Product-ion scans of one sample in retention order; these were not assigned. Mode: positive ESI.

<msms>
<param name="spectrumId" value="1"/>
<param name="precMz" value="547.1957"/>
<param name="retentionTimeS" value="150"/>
<masses>337.104 338.108 233.078 234.083</masses>
<heights>100 21 10 2</heights>
</msms>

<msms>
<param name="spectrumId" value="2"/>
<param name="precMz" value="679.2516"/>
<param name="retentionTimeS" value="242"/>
<masses>365.136 337.105 366.142 365.089 338.105 367.146 149.062 622.039</masses>
<heights>100 58 22 6 6 5 3 2</heights>
</msms>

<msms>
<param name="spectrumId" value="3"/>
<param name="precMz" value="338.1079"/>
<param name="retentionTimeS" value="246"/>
<masses>338.105 215.020 197.009 105.033 169.021</masses>
<heights>100 60 33 32 25</heights>
</msms>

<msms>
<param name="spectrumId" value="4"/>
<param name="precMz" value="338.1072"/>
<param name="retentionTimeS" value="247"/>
<masses>338.107 105.034 149.012 267.055 215.019 151.008 197.014</masses>
<heights>100 52 35 32 28 26 25</heights>
</msms>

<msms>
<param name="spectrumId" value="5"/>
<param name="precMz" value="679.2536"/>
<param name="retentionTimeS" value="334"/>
<masses>365.136 337.104 366.139 338.108 243.098</masses>
<heights>100 38 17 8 3</heights>
</msms>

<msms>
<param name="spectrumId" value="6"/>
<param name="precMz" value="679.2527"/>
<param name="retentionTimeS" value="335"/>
<masses>365.136 337.104 366.139 338.110 365.074 149.060 622.033</masses>
<heights>100 54 20 9 5 3 3</heights>
</msms>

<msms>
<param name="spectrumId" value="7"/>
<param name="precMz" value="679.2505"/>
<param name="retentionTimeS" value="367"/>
<masses>365.135 337.105 366.139 338.111 367.152 677.432</masses>
<heights>100 66 23 12 4 3</heights>
</msms>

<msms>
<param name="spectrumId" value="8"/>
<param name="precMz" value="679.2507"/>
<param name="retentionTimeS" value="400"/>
<masses>365.137 337.105 366.139 338.107 622.040</masses>
<heights>100 52 27 13 3</heights>
</msms>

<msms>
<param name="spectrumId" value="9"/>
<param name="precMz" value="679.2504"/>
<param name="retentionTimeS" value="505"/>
<masses>365.136 337.105 366.139 367.144 338.106 365.047</masses>
<heights>100 41 24 8 8 3</heights>
</msms>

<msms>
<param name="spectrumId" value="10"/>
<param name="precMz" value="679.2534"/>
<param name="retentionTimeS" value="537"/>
<masses>365.136 337.105 366.141 338.107 339.112 367.135 233.080</masses>
<heights>100 55 25 9 5 4 2</heights>
</msms>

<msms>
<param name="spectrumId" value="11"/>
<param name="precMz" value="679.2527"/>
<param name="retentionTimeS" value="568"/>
<masses>365.136 337.103 366.136 338.108 367.143</masses>
<heights>100 39 16 9 4</heights>
</msms>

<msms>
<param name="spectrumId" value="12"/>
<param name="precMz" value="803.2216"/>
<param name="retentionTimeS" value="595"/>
<masses>803.226 438.292 496.333 795.546 496.832 583.398 389.243 554.366 117.093 467.309 175.131 409.270 525.360 612.407 380.248 554.870 351.225 157.125</masses>
<heights>100 19 14 13 12 11 10 10 9 9 9 8 8 8 8 8 8 7</heights>
</msms>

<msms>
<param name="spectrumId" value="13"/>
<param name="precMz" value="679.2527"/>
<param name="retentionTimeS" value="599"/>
<masses>365.136 337.103 366.139 338.105 184.135 677.692 339.115 365.065</masses>
<heights>100 48 28 8 7 6 3 3</heights>
</msms>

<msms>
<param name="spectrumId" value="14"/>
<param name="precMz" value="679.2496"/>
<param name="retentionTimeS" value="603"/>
<masses>365.135 337.105 366.139 338.108 677.692 184.135 137.105 139.084</masses>
<heights>100 41 22 12 6 3 3 3</heights>
</msms>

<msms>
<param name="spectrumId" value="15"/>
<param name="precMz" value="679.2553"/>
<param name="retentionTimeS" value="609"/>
<masses>365.136 337.104 366.140 338.111 138.127</masses>
<heights>100 47 20 11 3</heights>
</msms>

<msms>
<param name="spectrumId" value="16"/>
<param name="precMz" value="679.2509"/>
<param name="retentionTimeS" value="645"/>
<masses>365.137 337.103 366.140 338.108 367.147 677.477</masses>
<heights>100 42 15 8 5 4</heights>
</msms>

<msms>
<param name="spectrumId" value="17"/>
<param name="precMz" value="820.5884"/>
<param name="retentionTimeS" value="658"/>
<masses>496.331 409.267 554.379 117.091 99.081 467.808 438.285 233.175 467.303 795.543 679.449 351.224 273.188 641.442 467.415 380.251 525.348 525.860</masses>
<heights>100 95 87 79 76 76 76 70 66 66 65 63 60 60 59 57 57 54</heights>
</msms>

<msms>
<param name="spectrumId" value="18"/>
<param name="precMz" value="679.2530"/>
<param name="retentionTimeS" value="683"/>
<masses>365.135 337.104 366.139 607.398 551.326 338.109 495.266 663.454 552.334 115.963 608.391 496.271 438.294</masses>
<heights>100 54 21 10 8 8 7 6 5 4 4 4 4</heights>
</msms>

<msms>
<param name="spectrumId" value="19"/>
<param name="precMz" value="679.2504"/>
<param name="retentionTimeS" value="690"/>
<masses>365.135 337.104 366.138 338.107 133.972 367.138 495.276 175.130 551.329</masses>
<heights>100 50 23 11 5 3 3 3 3</heights>
</msms>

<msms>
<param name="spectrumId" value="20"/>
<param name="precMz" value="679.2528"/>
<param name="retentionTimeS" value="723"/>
<masses>365.136 337.106 366.137 338.113 641.430 677.468 525.339 367.149 438.298 337.062</masses>
<heights>100 51 30 13 6 5 4 4 4 4</heights>
</msms>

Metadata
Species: Homo sapiens
Instrument: maXis
Preparation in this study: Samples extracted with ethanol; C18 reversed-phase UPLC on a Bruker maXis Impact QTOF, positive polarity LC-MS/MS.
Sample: method: C18 RP-UPLC maXis Impact positive mode; material: oral cavity swab; clinical group: healthy late preterm infant
MassIVE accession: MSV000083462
